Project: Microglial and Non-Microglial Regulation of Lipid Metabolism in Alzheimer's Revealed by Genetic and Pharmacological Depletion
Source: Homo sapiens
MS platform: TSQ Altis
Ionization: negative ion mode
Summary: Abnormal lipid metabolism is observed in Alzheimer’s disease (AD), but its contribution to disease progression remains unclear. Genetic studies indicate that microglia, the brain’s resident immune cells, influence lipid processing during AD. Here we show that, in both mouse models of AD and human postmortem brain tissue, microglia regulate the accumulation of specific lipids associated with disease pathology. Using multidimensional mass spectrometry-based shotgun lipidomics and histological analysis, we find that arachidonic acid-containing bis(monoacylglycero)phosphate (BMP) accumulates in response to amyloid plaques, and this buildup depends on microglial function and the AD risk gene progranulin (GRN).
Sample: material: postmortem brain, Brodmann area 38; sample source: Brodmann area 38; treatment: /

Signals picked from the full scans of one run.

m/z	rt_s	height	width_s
741.9	49	2.7e4	6
957.8	49	2.1e4	7
814.6	50	7.0e4	8
824.8	50	4.7e4	5
966.8	50	2.8e4	4
800.2	50	2.7e4	6
755.4	50	2.7e4	10
970.3	50	2.7e4	2
691.8	50	2.6e4	10
710.8	50	2.5e4	6
764.5	51	9.2e4	10
685.1	51	4.8e4	9
805.0	51	4.2e4	3
784.3	51	3.9e4	6
651.1	51	3.6e4	3
703.2	51	3.5e4	8
901.0	51	3.4e4	9
915.1	51	2.8e4	10
948.3	51	1.8e4	7
972.9	51	1.8e4	5
979.4	51	1.7e4	10
664.2	51	1.5e4	7
798.7	51	4.2e4	10
718.3	51	3.9e4	6
622.4	51	3.7e4	6
657.3	51	3.3e4	6
831.8	51	2.1e4	5
659.1	51	1.9e4	4
969.2	51	1.8e4	4
965.9	51	1.5e4	6
736.8	52	5.3e4	13
615.6	52	4.6e4	9
618.4	52	3.6e4	10
603.4	52	3.5e4	6
643.4	52	2.3e4	9
935.6	52	2.1e4	6
741.3	53	6.5e4	3
884.6	53	5.3e4	5
735.6	53	5.0e4	5
785.8	53	2.8e4	6
953.0	53	2.6e4	6
959.5	53	2.2e4	8
692.5	53	2.1e4	6
663.9	54	3.0e4	8
637.7	54	2.5e4	4
829.8	54	2.2e4	8
766.6	55	2.8e5	4
833.6	55	8.2e4	10
631.8	55	3.1e4	6
987.8	55	2.8e4	8
689.7	55	2.6e4	6
985.8	55	2.4e4	6
962.2	55	2.4e4	6
859.2	55	2.0e4	6
689.2	55	3.9e4	7
645.4	55	2.4e4	6
987.2	55	2.2e4	3
971.6	55	2.1e4	2
878.8	56	4.3e4	6
829.5	56	4.0e4	4
911.5	56	3.4e4	6
928.7	56	2.7e4	3
969.9	56	2.7e4	8
726.6	57	2.0e5	6
629.8	57	4.6e4	5
856.3	57	3.8e4	6
872.0	57	2.5e4	5
901.7	58	3.8e4	11
609.7	59	3.5e4	4
